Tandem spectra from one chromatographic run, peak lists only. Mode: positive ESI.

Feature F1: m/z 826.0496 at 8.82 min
50-100%: 826.047. 15-50%: 309.284; 823.563; 824.533. 0-15%: 99.080; 195.804; 199.131; 201.111; 207.116; 222.140; 227.200; 233.168; 307.257; 569.339; 806.549; 822.050; 823.055; 824.061.

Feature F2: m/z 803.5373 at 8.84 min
50-100%: 309.281; 801.578; 803.533. 15-50%: 307.259; 308.259; 800.002; 800.512; 801.042; 801.520; 802.033. 0-15%: 89.062; 215.127; 228.206; 283.264; 310.282; 503.098; 737.488; 799.854.

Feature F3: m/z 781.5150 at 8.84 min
50-100%: 309.281; 779.497; 781.516. 15-50%: 215.134; 223.130; 224.166; 262.266; 310.287; 349.183; 409.304; 670.476; 696.498; 700.484; 777.606; 778.008; 778.510; 779.573; 779.996.

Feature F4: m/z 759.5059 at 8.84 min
50-100%: 757.538; 757.991; 759.509. 15-50%: 177.115; 283.260; 307.256; 309.280; 757.594. 0-15%: 285.199; 321.254; 389.201; 459.266; 590.419; 648.974; 707.784; 738.248; 756.501; 757.031.

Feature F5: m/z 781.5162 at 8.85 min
50-100%: 781.517. 15-50%: 779.505; 780.014. 0-15%: 133.086; 299.060; 307.267; 309.281; 311.295; 355.069; 365.225; 497.338; 702.459; 759.008; 777.511; 777.606; 778.016; 778.527; 779.577.

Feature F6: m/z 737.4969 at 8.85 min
50-100%: 735.487; 735.974; 737.491. 15-50%: 307.263; 309.279; 734.510. 0-15%: 95.087; 99.047; 219.133; 224.159; 225.041; 299.068; 411.363; 562.521; 710.953; 733.514; 733.558; 734.436.

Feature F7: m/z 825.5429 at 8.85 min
50-100%: 825.544. 15-50%: 309.279; 823.533; 824.022. 0-15%: 101.058; 117.087; 207.129; 265.184; 277.224; 307.250; 311.291; 343.229; 348.700; 737.493; 821.544; 822.531; 822.581; 823.059.

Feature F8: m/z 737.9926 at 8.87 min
50-100%: 309.276; 737.993. 15-50%: 239.099; 262.256; 299.065; 307.264; 322.203; 355.066; 717.992; 734.479; 735.475; 735.541; 735.981; 736.490. 0-15%: 141.129; 311.298; 612.422; 736.030.

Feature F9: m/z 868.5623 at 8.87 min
50-100%: 309.282; 781.526; 782.021; 782.523; 865.594; 865.633; 868.571. 15-50%: 107.091; 214.132; 283.263; 305.151; 391.226; 645.011; 780.514; 823.352; 864.602; 865.059; 865.537.

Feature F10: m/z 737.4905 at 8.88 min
50-100%: 737.496. 15-50%: 309.278; 735.502. 0-15%: 177.112; 283.192; 283.263; 299.063; 307.264; 311.292; 429.092; 503.096; 523.265; 724.602; 733.518; 733.557; 734.007; 734.494; 735.015.

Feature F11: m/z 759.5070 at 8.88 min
50-100%: 759.499. 15-50%: 309.281; 757.490. 0-15%: 232.129; 259.131; 283.279; 307.263; 311.298; 501.278; 503.263; 517.368; 708.885; 722.244; 756.497; 756.549; 757.313; 757.577; 757.989.

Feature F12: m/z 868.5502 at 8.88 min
50-100%: 781.520; 782.029; 868.557. 15-50%: 229.149; 245.136; 251.194; 283.261; 304.210; 307.265; 309.281; 652.600; 780.511; 783.089; 787.525; 864.561; 865.075; 865.602; 866.560.
